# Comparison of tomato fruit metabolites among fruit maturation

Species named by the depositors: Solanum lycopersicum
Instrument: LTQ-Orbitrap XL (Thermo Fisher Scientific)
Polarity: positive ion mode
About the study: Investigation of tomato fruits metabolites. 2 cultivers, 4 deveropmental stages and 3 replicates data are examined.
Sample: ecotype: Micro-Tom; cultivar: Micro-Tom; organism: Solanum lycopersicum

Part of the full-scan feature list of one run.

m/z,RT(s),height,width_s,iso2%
378.358,3463,5.9e4,35,-
132.004,3476,7.9e4,2347,-
107.070,3476,4.9e4,44,-
268.263,3478,1.8e5,22,-
102.091,3494,3.4e5,10,-
235.185,3496,7.7e4,12,-
235.176,3508,4.2e4,26,-
102.091,3526,3.7e5,30,-
154.990,3536,4.5e4,2033,-
804.604,3560,8.4e4,45,-
761.581,3566,9.7e4,45,-
718.558,3572,4.1e4,42,-
760.578,3574,2.2e5,47,-
102.091,3587,3.4e5,28,-
235.176,3600,6.2e4,40,-
655.499,3602,4.3e4,46,-
611.473,3604,5.9e4,45,-
371.228,3607,5.4e4,50,-
630.506,3607,5.3e4,44,-
102.091,3609,3.6e5,24,-
235.185,3609,6.6e4,22,-
629.503,3614,2.9e5,47,-
463.131,3614,8.0e4,21,17
649.429,3614,5.1e4,52,-
567.447,3621,7.4e4,46,-
605.402,3625,6.1e4,53,-
102.091,3627,3.5e5,18,-
327.201,3635,8.4e4,46,-
523.420,3635,7.9e4,48,-
561.376,3635,5.8e4,55,-
283.175,3637,1.3e5,52,-
102.091,3641,3.5e5,55,-
498.427,3641,4.2e4,41,-
234.132,3648,6.4e4,23,-
313.274,3648,5.9e4,22,-
188.000,3648,3.9e4,23,-
479.394,3650,1.1e5,46,-
205.633,3650,8.6e4,25,-
435.306,3650,6.2e4,23,-
415.237,3650,4.9e4,25,-
416.275,3650,4.5e4,23,-
350.258,3650,4.4e4,16,-
331.284,3651,5.4e4,23,-
395.255,3651,4.1e4,25,-
401.248,3653,4.8e4,23,-
517.350,3660,5.2e4,55,-
473.324,3660,5.1e4,47,-
239.149,3662,1.3e5,50,-
435.368,3664,1.7e5,47,-
436.400,3664,4.7e4,50,-
391.342,3675,3.6e5,52,-
195.123,3675,1.6e5,54,-
392.373,3675,4.7e4,48,-
282.270,3680,5.0e4,31,-
283.276,3685,4.2e4,16,-
282.274,3687,1.1e5,19,-
282.272,3687,9.2e4,21,-
235.186,3687,4.1e4,39,-
265.253,3688,2.0e5,23,-
151.096,3688,1.7e5,50,-
347.315,3688,1.6e5,48,-
247.242,3688,9.3e4,21,-
563.551,3688,7.8e4,15,-
364.342,3690,2.3e5,46,-
390.313,3690,5.7e4,30,-
382.204,3690,5.3e4,21,-
181.130,3690,4.0e4,23,-
282.263,3690,3.9e4,18,-
282.285,3695,9.2e4,30,-
282.288,3700,5.4e4,21,-
235.176,3700,5.0e4,13,-
107.070,3708,4.8e4,46,-
372.347,3716,1.2e5,29,-
270.279,3729,9.7e4,25,-
283.282,3752,1.5e5,32,-
102.091,3758,3.2e5,28,-
110.020,3771,3.9e4,1807,-
1102.700,3780,1.5e5,2651,-
124.015,3780,5.8e4,2493,-
235.176,3780,5.7e4,76,-
235.187,3780,4.2e4,20,-
235.176,3794,4.5e4,14,-
354.337,3800,1.1e5,28,-
235.176,3834,4.9e4,36,-
102.091,3838,2.7e5,48,-
235.174,3882,5.5e4,8,-
102.091,3908,2.4e5,14,-
235.186,3912,5.3e4,44,-
414.358,3920,7.8e4,44,-
102.091,3932,2.7e5,55,-
235.175,3967,4.6e4,12,-
102.091,3969,2.4e5,228,-
534.937,3971,7.8e4,1028,-
871.479,4000,5.7e4,16,-
682.363,4000,5.6e4,16,-
235.175,4028,4.7e4,55,-
554.176,4032,9.3e4,20,24
371.101,4034,1.1e5,20,18
395.367,4043,6.6e4,22,-
219.648,4061,2.0e5,39,-
